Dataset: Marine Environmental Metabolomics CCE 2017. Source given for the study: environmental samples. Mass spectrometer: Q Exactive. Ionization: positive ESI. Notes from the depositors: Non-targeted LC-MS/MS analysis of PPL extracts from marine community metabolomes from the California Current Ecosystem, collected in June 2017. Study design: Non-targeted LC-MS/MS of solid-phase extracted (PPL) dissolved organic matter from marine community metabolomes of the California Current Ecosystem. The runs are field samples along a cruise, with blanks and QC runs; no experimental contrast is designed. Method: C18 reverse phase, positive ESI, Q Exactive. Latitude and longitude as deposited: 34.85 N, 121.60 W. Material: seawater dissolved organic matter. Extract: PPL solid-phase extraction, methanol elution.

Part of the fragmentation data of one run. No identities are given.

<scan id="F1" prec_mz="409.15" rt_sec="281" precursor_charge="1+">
<mz_array>257.1177 285.1119 299.1281 327.1229 345.1345 363.1436 373.1242 373.1704 391.1373 409.1498</mz_array>
<intensity_array>32 40 45 47 60 52 41 33 69 100</intensity_array>
</scan>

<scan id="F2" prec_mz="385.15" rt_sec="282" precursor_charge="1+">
<mz_array>215.1066 243.1011 261.1104 275.1278 289.1075 303.1223 321.1329 331.1168 349.1288 367.1353</mz_array>
<intensity_array>69 66 59 76 66 89 100 65 83 62</intensity_array>
</scan>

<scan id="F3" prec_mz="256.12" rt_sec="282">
<mz_array>91.0542 136.0756 154.1228 164.0705 192.0655 196.0967 220.1698 224.0919 238.1432 238.1801</mz_array>
<intensity_array>4 6 5 9 35 21 5 100 6 36</intensity_array>
</scan>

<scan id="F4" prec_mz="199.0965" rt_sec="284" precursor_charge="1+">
<mz_array>83.0857 97.0648 107.0855 109.0648 111.0805 125.0597 139.0754 141.0547 153.0910 163.0756</mz_array>
<intensity_array>31 100 26 56 29 38 35 29 30 31</intensity_array>
</scan>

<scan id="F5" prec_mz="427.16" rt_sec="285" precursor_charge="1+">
<mz_array>285.1118 299.1269 303.1222 317.1381 331.1173 345.1332 349.1290 363.1462 391.1385 409.1476</mz_array>
<intensity_array>62 50 47 46 52 100 52 74 62 63</intensity_array>
</scan>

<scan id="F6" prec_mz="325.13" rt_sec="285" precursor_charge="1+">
<mz_array>173.0962 201.0906 215.1067 219.1017 233.1168 261.1112 279.1212 289.1074 307.1183 325.1289</mz_array>
<intensity_array>57 47 56 55 62 79 58 54 71 100</intensity_array>
</scan>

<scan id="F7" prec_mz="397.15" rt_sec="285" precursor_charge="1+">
<mz_array>245.1174 273.1119 287.1275 301.1067 315.1220 333.1329 361.1289 365.1331 379.1364 397.1449</mz_array>
<intensity_array>52 57 70 59 83 100 95 92 94 86</intensity_array>
</scan>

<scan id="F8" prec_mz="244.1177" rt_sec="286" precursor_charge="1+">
<mz_array>124.0757 152.0706 156.1020 184.0968 212.0918</mz_array>
<intensity_array>11 5 6 50 100</intensity_array>
</scan>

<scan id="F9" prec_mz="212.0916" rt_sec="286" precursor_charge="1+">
<mz_array>124.0758 138.0912 152.0701 156.1019 162.0548 166.1233 180.0656 184.0969 194.1171 212.0916</mz_array>
<intensity_array>44 8 12 22 11 7 20 100 12 56</intensity_array>
</scan>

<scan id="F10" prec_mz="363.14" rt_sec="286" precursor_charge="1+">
<mz_array>253.1219 271.1328 281.1168 299.1280 317.1395 327.1231 327.1597 345.1367 345.1738 345.2192</mz_array>
<intensity_array>50 67 53 95 99 54 48 100 52 49</intensity_array>
</scan>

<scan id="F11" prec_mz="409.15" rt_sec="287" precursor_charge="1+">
<mz_array>257.1170 285.1120 299.1275 327.1224 345.1338 363.1440 373.1249 377.1301 391.1364 409.1469</mz_array>
<intensity_array>33 36 37 38 54 38 34 31 57 100</intensity_array>
</scan>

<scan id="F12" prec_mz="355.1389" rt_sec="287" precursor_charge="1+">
<mz_array>203.1064 231.1014 245.1171 273.1119 277.1073 291.1225 309.1334 319.1180 337.1284 355.1380</mz_array>
<intensity_array>55 67 63 78 45 100 49 74 95 74</intensity_array>
</scan>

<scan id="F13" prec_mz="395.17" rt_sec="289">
<mz_array>285.1121 303.1223 313.1429 331.1177 331.1541 349.1290 359.1495 377.1235 377.1621 395.1741</mz_array>
<intensity_array>56 55 75 65 74 62 84 72 93 100</intensity_array>
</scan>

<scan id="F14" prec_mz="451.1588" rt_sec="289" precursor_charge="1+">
<mz_array>86.0965 184.0737 281.1169 369.1296 369.1737 387.1408 415.1315 433.1468 447.3466 451.1560</mz_array>
<intensity_array>23 50 21 27 21 32 29 48 27 100</intensity_array>
</scan>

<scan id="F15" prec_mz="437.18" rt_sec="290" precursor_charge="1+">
<mz_array>241.1228 345.1337 355.1549 373.1219 373.1697 401.1221 401.1660 419.1317 419.1796 437.1859</mz_array>
<intensity_array>32 31 44 36 51 31 39 35 61 100</intensity_array>
</scan>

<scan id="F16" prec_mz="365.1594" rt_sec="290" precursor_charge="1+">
<mz_array>215.1066 229.1225 257.1169 275.1281 303.1227 303.1589 321.1337 331.1176 331.1546 349.1301</mz_array>
<intensity_array>61 56 56 57 100 55 58 70 64 91</intensity_array>
</scan>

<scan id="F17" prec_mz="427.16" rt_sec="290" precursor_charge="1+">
<mz_array>189.0912 303.1221 317.1385 331.1179 345.1329 349.1286 363.1446 373.1260 391.1348 409.1504</mz_array>
<intensity_array>52 66 76 64 100 60 95 64 80 63</intensity_array>
</scan>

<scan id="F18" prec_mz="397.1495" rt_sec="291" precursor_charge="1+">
<mz_array>227.1073 269.1172 273.1121 287.1274 315.1223 319.1188 333.1331 361.1254 379.1362 397.1442</mz_array>
<intensity_array>48 48 54 49 72 48 100 59 67 78</intensity_array>
</scan>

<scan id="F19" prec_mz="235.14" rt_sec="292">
<mz_array>98.0952 119.0855 161.0956 175.1119 176.1066 189.0905 189.1269 190.1225 191.1303 217.1205</mz_array>
<intensity_array>3 8 3 4 3 3 4 100 6 3</intensity_array>
</scan>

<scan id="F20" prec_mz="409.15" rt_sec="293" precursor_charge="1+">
<mz_array>257.1174 285.1121 299.1277 327.1227 331.1187 345.1340 363.1433 373.1239 391.1350 409.1497</mz_array>
<intensity_array>32 42 46 40 36 63 37 40 59 100</intensity_array>
</scan>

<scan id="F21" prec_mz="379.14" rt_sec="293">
<mz_array>241.1221 287.1285 297.1481 315.1228 315.1587 333.1344 343.1552 361.1292 361.1693 379.1389</mz_array>
<intensity_array>26 31 26 41 40 30 32 44 49 100</intensity_array>
</scan>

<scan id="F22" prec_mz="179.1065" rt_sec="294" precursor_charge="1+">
<mz_array>91.0542 93.0700 105.0699 107.0855 119.0855 121.0646 133.1012 137.0961 161.0961 179.1064</mz_array>
<intensity_array>6 10 11 22 8 6 47 7 29 100</intensity_array>
</scan>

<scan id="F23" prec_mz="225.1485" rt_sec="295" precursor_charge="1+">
<mz_array>85.0285 123.0804 123.1168 125.0597 151.0755 165.0911 179.1066 207.1013 207.1378 225.1484</mz_array>
<intensity_array>100 9 52 37 10 13 12 11 19 99</intensity_array>
</scan>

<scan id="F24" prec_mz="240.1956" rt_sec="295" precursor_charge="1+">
<mz_array>86.0601 87.0441 104.0706 107.0856 109.1012 112.1120 116.0706 172.1332 222.0763 240.1958</mz_array>
<intensity_array>3 6 22 2 5 7 2 12 4 100</intensity_array>
</scan>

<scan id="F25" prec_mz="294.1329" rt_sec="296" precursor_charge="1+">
<mz_array>138.0913 139.0390 150.0914 202.1225 230.1173 234.1119 248.1273 258.1122 276.1226 294.1332</mz_array>
<intensity_array>14 8 52 9 13 4 11 55 92 100</intensity_array>
</scan>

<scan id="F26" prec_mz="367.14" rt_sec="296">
<mz_array>215.1071 243.1008 275.1279 303.1226 303.1588 321.1335 331.1541 349.1291 349.1674 367.1378</mz_array>
<intensity_array>43 41 44 61 40 56 41 61 41 100</intensity_array>
</scan>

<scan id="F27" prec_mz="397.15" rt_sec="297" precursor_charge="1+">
<mz_array>138.0549 229.1220 273.1121 287.1274 315.1218 315.1582 333.1331 361.1280 361.1655 379.1363</mz_array>
<intensity_array>100 55 70 91 65 60 92 86 55 96</intensity_array>
</scan>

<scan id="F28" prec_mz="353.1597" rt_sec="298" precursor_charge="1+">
<mz_array>161.0961 215.1066 229.1223 243.1374 261.1478 271.1328 289.1434 317.1393 335.1503 353.1614</mz_array>
<intensity_array>51 59 60 49 59 70 94 79 100 99</intensity_array>
</scan>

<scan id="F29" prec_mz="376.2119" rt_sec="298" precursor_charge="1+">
<mz_array>107.0855 125.0963 153.0911 188.1069 206.1177 298.1788 316.1906 332.2222 358.2023 376.2121</mz_array>
<intensity_array>4 2 3 1 16 1 2 5 9 100</intensity_array>
</scan>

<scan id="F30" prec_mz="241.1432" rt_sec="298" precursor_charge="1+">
<mz_array>97.0284 107.0855 111.0805 125.0961 139.0754 163.1118 165.0911 181.1223 223.1331 241.1436</mz_array>
<intensity_array>32 45 38 33 31 31 42 99 100 54</intensity_array>
</scan>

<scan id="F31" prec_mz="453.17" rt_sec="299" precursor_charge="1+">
<mz_array>325.1442 329.1400 343.1219 343.1541 371.1499 375.1440 389.1619 417.1534 435.1686 447.3477</mz_array>
<intensity_array>73 77 78 93 91 71 97 99 87 100</intensity_array>
</scan>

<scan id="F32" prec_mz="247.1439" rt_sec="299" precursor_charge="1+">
<mz_array>174.0915 174.1277 176.1072 200.0940 202.1226 212.1070 218.1052 229.1362 230.1177 247.1443</mz_array>
<intensity_array>14 11 4 4 100 9 3 3 31 67</intensity_array>
</scan>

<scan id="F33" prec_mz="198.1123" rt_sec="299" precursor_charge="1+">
<mz_array>124.0757 138.0913 166.0863 198.1123</mz_array>
<intensity_array>100 19 13 41</intensity_array>
</scan>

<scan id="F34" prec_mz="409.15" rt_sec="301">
<mz_array>257.1178 285.1119 299.1275 327.1223 327.1596 345.1343 363.1448 373.1244 391.1359 409.1483</mz_array>
<intensity_array>30 32 35 34 32 54 34 33 62 100</intensity_array>
</scan>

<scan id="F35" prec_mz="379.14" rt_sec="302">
<mz_array>241.1222 269.1176 287.1279 315.1227 315.1592 333.1333 343.1552 361.1295 361.1673 379.1385</mz_array>
<intensity_array>35 31 34 44 41 37 37 40 44 100</intensity_array>
</scan>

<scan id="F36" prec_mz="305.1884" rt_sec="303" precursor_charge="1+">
<mz_array>84.0809 132.0842 157.1012 171.1170 202.1227 241.1224 259.1314 273.1233 287.1303 305.1878</mz_array>
<intensity_array>38 100 2 2 6 2 3 7 2 18</intensity_array>
</scan>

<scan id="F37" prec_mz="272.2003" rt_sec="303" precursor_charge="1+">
<mz_array>94.0652 95.0856 121.1012 123.0804 135.1168 161.1324 177.0914 179.1431 254.1899 272.2007</mz_array>
<intensity_array>43 6 81 33 100 7 6 30 8 79</intensity_array>
</scan>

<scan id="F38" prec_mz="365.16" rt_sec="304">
<mz_array>227.1068 241.1222 255.1374 283.1326 287.1286 301.1432 319.1551 329.1388 347.1510 365.1623</mz_array>
<intensity_array>32 42 33 41 34 73 49 51 67 100</intensity_array>
</scan>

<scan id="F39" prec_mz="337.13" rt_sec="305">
<mz_array>231.1013 245.1163 255.1382 273.1132 273.1484 291.1233 301.1434 319.1187 319.1553 337.1277</mz_array>
<intensity_array>32 33 31 29 44 37 45 39 55 100</intensity_array>
</scan>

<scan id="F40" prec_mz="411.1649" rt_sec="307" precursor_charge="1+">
<mz_array>269.1173 287.1273 301.1430 315.1220 329.1385 333.1336 347.1492 375.1440 393.1532 411.1686</mz_array>
<intensity_array>58 65 77 55 93 62 100 88 89 88</intensity_array>
</scan>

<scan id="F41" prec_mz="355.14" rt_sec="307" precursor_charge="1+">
<mz_array>203.1063 231.1017 245.1172 259.0957 273.1123 277.1066 291.1226 319.1171 319.1538 337.1281</mz_array>
<intensity_array>63 100 85 60 70 62 97 69 64 86</intensity_array>
</scan>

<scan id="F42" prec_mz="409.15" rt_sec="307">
<mz_array>285.1099 299.1249 327.1206 327.1569 345.1312 363.1415 373.1254 373.1674 391.1350 409.1456</mz_array>
<intensity_array>26 27 26 30 40 29 30 24 45 100</intensity_array>
</scan>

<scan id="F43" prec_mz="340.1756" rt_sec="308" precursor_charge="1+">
<mz_array>80.0487 95.0855 175.1118 202.1224 203.1066 207.1381 234.1486 262.1434 294.1693 340.1761</mz_array>
<intensity_array>21 41 45 31 39 23 21 24 87 100</intensity_array>
</scan>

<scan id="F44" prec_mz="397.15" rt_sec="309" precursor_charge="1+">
<mz_array>245.1170 273.1122 287.1278 315.1225 315.1589 319.1177 333.1333 333.1709 361.1259 379.1342</mz_array>
<intensity_array>69 78 86 82 83 72 100 70 74 92</intensity_array>
</scan>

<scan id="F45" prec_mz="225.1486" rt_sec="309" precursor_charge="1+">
<mz_array>85.0284 107.0854 121.1011 123.1167 125.0960 149.0960 151.0753 167.1066 207.1379 225.1485</mz_array>
<intensity_array>100 7 7 59 6 5 10 6 80 21</intensity_array>
</scan>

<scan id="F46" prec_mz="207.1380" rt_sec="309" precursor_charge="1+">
<mz_array>81.0700 85.0285 123.1168 151.0754 161.0961 189.1273 207.1379</mz_array>
<intensity_array>3 100 41 4 2 21 34</intensity_array>
</scan>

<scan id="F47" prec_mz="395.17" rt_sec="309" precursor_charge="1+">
<mz_array>271.1324 285.1479 313.1426 317.1387 331.1176 331.1542 349.1661 359.1495 377.1613 395.1719</mz_array>
<intensity_array>50 47 71 40 47 92 46 74 84 100</intensity_array>
</scan>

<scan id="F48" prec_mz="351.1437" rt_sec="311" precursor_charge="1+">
<mz_array>241.1223 245.1163 259.1331 287.1276 305.1380 315.1216 315.1585 333.1342 333.1708 351.1444</mz_array>
<intensity_array>32 33 34 56 42 34 32 58 32 100</intensity_array>
</scan>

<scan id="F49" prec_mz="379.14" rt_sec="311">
<mz_array>297.1484 315.1227 315.1588 333.1332 333.1707 343.1177 343.1549 361.1292 361.1675 379.1378</mz_array>
<intensity_array>26 28 36 32 24 24 32 39 35 100</intensity_array>
</scan>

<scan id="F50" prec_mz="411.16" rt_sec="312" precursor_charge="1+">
<mz_array>81.0336 177.0047 273.1118 287.1279 301.1429 315.1226 329.1384 347.1501 375.1444 393.1553</mz_array>
<intensity_array>56 100 56 59 67 55 70 88 93 99</intensity_array>
</scan>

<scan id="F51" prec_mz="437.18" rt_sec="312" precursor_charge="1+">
<mz_array>115.0390 126.0550 309.1477 313.1433 327.1259 355.1549 359.1503 373.1671 401.1598 419.1772</mz_array>
<intensity_array>58 52 55 59 55 89 57 100 84 94</intensity_array>
</scan>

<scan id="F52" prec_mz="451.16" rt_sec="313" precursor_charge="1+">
<mz_array>255.1379 295.1328 327.1224 369.1728 387.1392 405.1512 433.1495 433.2015 447.3469 451.1546</mz_array>
<intensity_array>18 19 23 19 29 21 36 22 24 100</intensity_array>
</scan>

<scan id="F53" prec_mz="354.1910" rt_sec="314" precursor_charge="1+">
<mz_array>88.0393 94.0651 95.0855 155.1067 180.1017 216.1384 248.1642 294.1691 308.1849 354.1915</mz_array>
<intensity_array>27 13 31 10 6 10 8 9 100 89</intensity_array>
</scan>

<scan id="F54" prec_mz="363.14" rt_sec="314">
<mz_array>183.1166 271.1334 299.1281 299.1642 317.1389 327.1227 327.1624 345.1345 345.1736 363.1451</mz_array>
<intensity_array>17 23 31 19 33 17 21 34 33 100</intensity_array>
</scan>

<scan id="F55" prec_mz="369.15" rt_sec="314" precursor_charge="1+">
<mz_array>203.1071 245.1168 259.1323 277.1428 287.1276 291.1225 305.1377 333.1328 351.1449 369.1472</mz_array>
<intensity_array>52 66 79 54 97 56 100 83 100 59</intensity_array>
</scan>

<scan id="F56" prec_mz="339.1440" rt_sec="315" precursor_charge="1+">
<mz_array>173.0964 215.1068 229.1223 233.1167 257.1176 275.1274 293.1384 303.1223 321.1345 339.1454</mz_array>
<intensity_array>51 65 51 55 54 92 64 56 100 98</intensity_array>
</scan>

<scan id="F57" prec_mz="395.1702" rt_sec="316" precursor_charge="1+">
<mz_array>257.1175 271.1329 285.1483 299.1275 313.1429 331.1175 331.1543 359.1495 377.1622 395.1711</mz_array>
<intensity_array>43 52 54 42 78 42 95 87 100 91</intensity_array>
</scan>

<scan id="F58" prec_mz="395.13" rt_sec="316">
<mz_array>243.1380 271.1329 285.1485 299.1277 313.1429 317.1389 331.1541 359.1497 377.1614 395.1317</mz_array>
<intensity_array>39 53 54 38 69 43 88 70 79 100</intensity_array>
</scan>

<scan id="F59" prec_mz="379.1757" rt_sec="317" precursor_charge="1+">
<mz_array>229.1223 257.1172 271.1327 299.1277 303.1242 317.1386 335.1477 345.1334 345.1709 363.1448</mz_array>
<intensity_array>53 56 75 68 52 100 64 67 60 99</intensity_array>
</scan>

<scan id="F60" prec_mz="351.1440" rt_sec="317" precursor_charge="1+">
<mz_array>227.1068 241.1226 245.1172 259.1329 287.1278 305.1381 315.1587 333.1341 333.1703 351.1443</mz_array>
<intensity_array>28 32 28 36 52 48 31 65 28 100</intensity_array>
</scan>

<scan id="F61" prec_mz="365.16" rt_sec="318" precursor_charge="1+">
<mz_array>199.1117 241.1213 255.1373 273.1485 283.1329 301.1434 319.1546 329.1379 347.1501 365.1606</mz_array>
<intensity_array>34 36 38 38 37 71 51 41 68 100</intensity_array>
</scan>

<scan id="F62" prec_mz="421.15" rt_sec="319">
<mz_array>269.1173 297.1484 339.1595 357.1312 357.1725 375.1409 385.1672 403.1385 403.1854 421.1482</mz_array>
<intensity_array>18 20 26 25 30 23 27 27 38 100</intensity_array>
</scan>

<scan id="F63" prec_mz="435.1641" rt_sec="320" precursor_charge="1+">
<mz_array>211.1116 283.1322 311.1272 325.1435 343.1544 371.1473 389.1589 399.1378 417.1530 435.1675</mz_array>
<intensity_array>18 17 19 23 17 30 19 24 35 100</intensity_array>
</scan>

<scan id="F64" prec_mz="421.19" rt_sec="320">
<mz_array>311.1268 311.1632 329.1386 339.1591 357.1296 357.1733 385.1671 403.1371 403.1831 421.1920</mz_array>
<intensity_array>26 21 21 29 23 29 33 23 44 100</intensity_array>
</scan>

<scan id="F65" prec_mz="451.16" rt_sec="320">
<mz_array>184.0732 313.1131 327.1236 387.1430 415.1383 415.1862 433.1495 433.2020 447.3489 451.1550</mz_array>
<intensity_array>35 28 21 37 21 22 22 26 20 100</intensity_array>
</scan>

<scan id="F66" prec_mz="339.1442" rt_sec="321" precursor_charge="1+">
<mz_array>173.0960 229.1222 233.1170 275.1279 293.1382 303.1225 303.1586 321.1337 321.1696 339.1438</mz_array>
<intensity_array>67 58 78 90 66 69 68 91 57 100</intensity_array>
</scan>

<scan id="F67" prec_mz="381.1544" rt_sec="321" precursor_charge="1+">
<mz_array>245.1165 255.1382 259.1322 273.1475 287.1277 301.1428 319.1542 329.1388 347.1490 365.1595</mz_array>
<intensity_array>59 60 76 66 65 86 100 59 82 89</intensity_array>
</scan>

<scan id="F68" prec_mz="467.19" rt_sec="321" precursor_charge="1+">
<mz_array>95.0493 163.0754 201.0907 217.0861 283.1323 371.1490 403.1375 403.1766 431.1742 447.3471</mz_array>
<intensity_array>66 67 63 57 58 64 63 69 78 100</intensity_array>
</scan>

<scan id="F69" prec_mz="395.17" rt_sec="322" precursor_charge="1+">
<mz_array>271.1328 285.1484 313.1429 317.1394 331.1187 331.1545 349.1659 359.1493 377.1609 395.1708</mz_array>
<intensity_array>53 55 67 49 46 74 42 80 98 100</intensity_array>
</scan>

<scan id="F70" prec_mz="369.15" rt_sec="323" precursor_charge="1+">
<mz_array>217.1222 231.1015 245.1170 259.1330 273.1123 287.1277 291.1229 305.1380 333.1331 351.1446</mz_array>
<intensity_array>61 59 64 72 63 88 56 100 81 98</intensity_array>
</scan>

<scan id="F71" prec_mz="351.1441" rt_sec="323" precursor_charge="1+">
<mz_array>227.1068 241.1223 259.1322 287.1277 287.1638 305.1383 315.1219 333.1337 333.1710 351.1436</mz_array>
<intensity_array>30 34 34 54 28 40 31 56 40 100</intensity_array>
</scan>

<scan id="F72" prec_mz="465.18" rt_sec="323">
<mz_array>95.0493 107.0857 135.0804 161.0963 355.1545 401.1572 429.1473 447.1655 447.3468 465.1791</mz_array>
<intensity_array>29 26 31 26 26 33 42 44 26 100</intensity_array>
</scan>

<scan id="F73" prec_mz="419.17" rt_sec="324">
<mz_array>267.1382 295.1324 309.1487 327.1587 337.1431 355.1544 373.1689 383.1469 401.1603 419.1716</mz_array>
<intensity_array>14 18 18 20 17 30 18 23 35 100</intensity_array>
</scan>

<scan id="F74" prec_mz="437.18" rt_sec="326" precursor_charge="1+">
<mz_array>267.1373 295.1318 313.1429 327.1596 355.1542 359.1507 373.1653 391.1807 401.1616 419.1727</mz_array>
<intensity_array>46 46 60 48 72 48 89 45 65 100</intensity_array>
</scan>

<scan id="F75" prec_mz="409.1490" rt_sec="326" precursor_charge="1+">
<mz_array>299.1245 317.1355 327.1197 345.1310 345.1678 363.1410 373.1668 391.1309 391.1740 409.1441</mz_array>
<intensity_array>26 25 25 35 32 28 26 42 25 100</intensity_array>
</scan>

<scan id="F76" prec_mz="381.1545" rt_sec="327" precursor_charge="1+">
<mz_array>173.0960 259.1327 273.1119 273.1476 287.1275 301.1423 305.1374 319.1540 347.1487 365.1620</mz_array>
<intensity_array>67 83 63 70 72 100 61 84 96 81</intensity_array>
</scan>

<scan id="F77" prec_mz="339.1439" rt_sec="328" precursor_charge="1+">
<mz_array>173.0963 187.1117 215.1070 229.1223 233.1169 275.1279 293.1385 303.1227 321.1333 339.1434</mz_array>
<intensity_array>47 46 61 54 47 67 59 52 72 100</intensity_array>
</scan>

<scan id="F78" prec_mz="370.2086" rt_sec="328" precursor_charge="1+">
<mz_array>89.0598 208.1193 289.1414 307.1516 317.1364 335.1094 335.1468 353.1203 353.1573 370.2056</mz_array>
<intensity_array>12 100 12 10 9 7 19 7 14 93</intensity_array>
</scan>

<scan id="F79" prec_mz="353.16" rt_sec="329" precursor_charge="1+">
<mz_array>215.1072 229.1224 243.1376 247.1327 271.1326 289.1436 307.1537 317.1382 335.1490 353.1597</mz_array>
<intensity_array>50 59 54 48 67 91 55 85 98 100</intensity_array>
</scan>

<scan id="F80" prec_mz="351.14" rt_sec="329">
<mz_array>241.1218 245.1167 259.1326 287.1278 287.1643 305.1382 315.1587 333.1335 333.1707 351.1443</mz_array>
<intensity_array>30 32 38 46 32 44 33 53 39 100</intensity_array>
</scan>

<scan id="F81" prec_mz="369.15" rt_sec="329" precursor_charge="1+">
<mz_array>203.1064 217.1227 245.1176 259.1329 287.1275 291.1230 305.1381 333.1328 351.1445 369.1484</mz_array>
<intensity_array>59 59 67 69 73 57 100 82 64 58</intensity_array>
</scan>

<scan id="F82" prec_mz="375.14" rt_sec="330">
<mz_array>109.0648 283.1336 311.1273 311.1635 329.1384 329.1758 339.1595 357.1321 357.1748 375.1434</mz_array>
<intensity_array>15 17 14 19 18 19 15 22 21 100</intensity_array>
</scan>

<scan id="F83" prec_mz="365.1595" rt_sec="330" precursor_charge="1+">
<mz_array>241.1225 255.1380 273.1486 283.1328 287.1282 301.1436 319.1548 329.1381 347.1496 365.1603</mz_array>
<intensity_array>32 37 31 31 29 55 40 39 60 100</intensity_array>
</scan>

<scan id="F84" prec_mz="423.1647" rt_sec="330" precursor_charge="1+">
<mz_array>299.1276 313.1429 327.1227 341.1382 345.1337 359.1488 387.1389 387.1883 405.1522 423.1646</mz_array>
<intensity_array>30 30 26 28 30 42 31 23 41 100</intensity_array>
</scan>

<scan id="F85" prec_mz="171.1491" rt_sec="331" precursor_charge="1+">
<mz_array>83.0856 89.0710 171.1492</mz_array>
<intensity_array>12 73 100</intensity_array>
</scan>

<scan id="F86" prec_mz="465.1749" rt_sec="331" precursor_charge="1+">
<mz_array>95.0491 107.0856 253.1231 295.1325 383.1453 401.1559 433.1508 447.1605 447.3468 465.1755</mz_array>
<intensity_array>19 19 23 20 21 28 22 35 25 100</intensity_array>
</scan>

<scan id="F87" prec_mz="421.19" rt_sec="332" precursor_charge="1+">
<mz_array>311.1638 339.1599 357.1328 357.1714 375.1402 377.1195 385.1677 403.1386 403.1842 421.1895</mz_array>
<intensity_array>35 41 44 39 36 80 45 38 57 100</intensity_array>
</scan>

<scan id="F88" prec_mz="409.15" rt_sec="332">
<mz_array>257.1179 303.1227 317.1387 327.1586 345.1340 345.1702 373.1243 373.1674 391.1391 391.1837</mz_array>
<intensity_array>73 66 70 88 90 100 69 77 83 87</intensity_array>
</scan>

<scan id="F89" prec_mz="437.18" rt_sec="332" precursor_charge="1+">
<mz_array>109.0649 285.1485 309.1482 313.1428 327.1594 355.1539 373.1671 391.1783 401.1585 419.1732</mz_array>
<intensity_array>45 45 45 58 51 68 83 55 75 100</intensity_array>
</scan>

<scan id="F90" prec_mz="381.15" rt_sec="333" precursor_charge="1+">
<mz_array>229.1221 257.1171 271.1327 299.1276 303.1227 317.1384 335.1493 345.1333 363.1440 381.1535</mz_array>
<intensity_array>61 63 59 55 51 83 66 66 83 100</intensity_array>
</scan>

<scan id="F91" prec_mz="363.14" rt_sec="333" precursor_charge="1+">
<mz_array>229.1223 257.1168 271.1325 299.1281 299.1640 317.1385 327.1223 327.1590 345.1338 345.1714</mz_array>
<intensity_array>44 43 54 67 61 69 51 51 100 74</intensity_array>
</scan>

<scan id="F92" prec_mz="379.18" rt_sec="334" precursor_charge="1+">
<mz_array>255.1378 269.1529 297.1480 315.1228 315.1588 333.1336 343.1548 361.1278 361.1664 379.1781</mz_array>
<intensity_array>43 45 47 48 77 47 65 66 83 100</intensity_array>
</scan>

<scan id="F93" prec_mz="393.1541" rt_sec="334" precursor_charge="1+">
<mz_array>269.1181 283.1328 301.1431 329.1385 329.1748 347.1500 357.1336 375.1407 375.1892 393.1539</mz_array>
<intensity_array>20 23 22 34 20 21 21 36 21 100</intensity_array>
</scan>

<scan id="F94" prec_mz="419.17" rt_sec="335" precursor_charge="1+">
<mz_array>119.0857 225.1294 253.1232 313.1434 337.1434 355.1541 373.1649 383.1457 401.1573 419.1702</mz_array>
<intensity_array>13 13 16 15 15 26 15 15 31 100</intensity_array>
</scan>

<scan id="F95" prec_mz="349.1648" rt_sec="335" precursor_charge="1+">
<mz_array>225.1279 243.1381 257.1531 285.1487 303.1225 303.1590 313.1430 331.1171 331.1547 349.1664</mz_array>
<intensity_array>33 41 36 61 37 55 42 31 65 100</intensity_array>
</scan>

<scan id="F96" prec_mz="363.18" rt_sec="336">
<mz_array>257.1156 271.1330 299.1277 299.1639 317.1385 317.1758 327.1596 345.1340 345.1707 363.1826</mz_array>
<intensity_array>38 53 57 52 56 37 49 55 71 100</intensity_array>
</scan>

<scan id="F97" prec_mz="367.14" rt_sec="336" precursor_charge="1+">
<mz_array>215.1072 243.1378 261.1486 285.1482 289.1433 303.1227 303.1588 331.1541 349.1277 349.1657</mz_array>
<intensity_array>64 70 89 72 62 62 96 88 67 100</intensity_array>
</scan>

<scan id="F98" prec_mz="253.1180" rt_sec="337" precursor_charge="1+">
<mz_array>133.0759 134.0836 145.0760 147.0553 161.0710 189.0659 193.0974 194.1049 221.0924 253.1181</mz_array>
<intensity_array>3 1 1 3 31 6 10 8 18 100</intensity_array>
</scan>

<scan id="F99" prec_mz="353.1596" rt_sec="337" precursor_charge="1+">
<mz_array>229.1223 243.1378 247.1322 257.1169 271.1327 289.1432 307.1535 317.1381 335.1488 353.1599</mz_array>
<intensity_array>62 58 47 44 60 100 45 96 100 86</intensity_array>
</scan>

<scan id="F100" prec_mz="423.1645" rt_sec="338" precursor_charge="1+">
<mz_array>119.0856 299.1273 313.1428 341.1382 345.1337 359.1490 387.1391 387.1861 405.1505 423.1652</mz_array>
<intensity_array>23 23 26 34 30 48 32 24 41 100</intensity_array>
</scan>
